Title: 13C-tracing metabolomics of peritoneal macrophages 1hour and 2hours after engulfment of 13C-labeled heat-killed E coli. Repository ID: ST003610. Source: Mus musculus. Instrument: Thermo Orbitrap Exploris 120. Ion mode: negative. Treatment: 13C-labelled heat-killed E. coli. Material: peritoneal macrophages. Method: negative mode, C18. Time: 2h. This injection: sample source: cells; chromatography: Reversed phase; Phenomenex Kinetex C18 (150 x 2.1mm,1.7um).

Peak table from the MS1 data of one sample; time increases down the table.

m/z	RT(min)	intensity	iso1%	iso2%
167.837	2.58	8.8e4	-	-
134.897	2.58	3.1e5	-	-
95.728	2.58	2.8e5	-	-
458.261	2.58	2.0e5	-	-
89.024	2.58	1.7e5	-	-
518.281	2.58	1.4e5	-	-
629.369	2.58	1.4e5	-	-
768.550	2.58	1.2e5	-	-
271.228	2.58	1.1e5	-	-
315.254	2.58	1.1e5	-	-
726.498	2.58	9.3e4	-	-
365.284	2.59	2.7e5	-	-
248.582	2.59	2.2e5	-	-
389.281	2.59	1.9e5	-	-
178.067	2.59	1.8e5	-	-
451.291	2.59	1.3e5	-	-
95.840	2.59	1.2e5	-	-
737.517	2.59	1.2e5	-	-
580.362	2.59	9.8e4	-	-
677.449	2.59	9.5e4	-	-
739.002	2.59	8.6e4	-	-
91.317	2.59	3.3e5	-	-
365.245	2.59	2.9e5	-	-
613.560	2.59	1.8e5	-	-
596.348	2.59	1.6e5	-	-
129.056	2.59	1.5e5	-	-
735.479	2.59	1.5e5	-	-
426.188	2.59	1.4e5	-	-
413.231	2.59	1.3e5	-	-
739.513	2.59	1.2e5	-	-
398.258	2.59	1.1e5	-	-
389.326	2.60	6.1e5	-	-
509.386	2.60	3.0e5	-	-
241.217	2.60	2.7e5	-	-
547.422	2.60	2.2e5	-	-
564.344	2.60	2.0e5	-	-
571.513	2.60	1.9e5	-	-
591.333	2.60	1.5e5	-	-
648.469	2.60	1.5e5	-	-
389.340	2.60	1.3e5	-	-
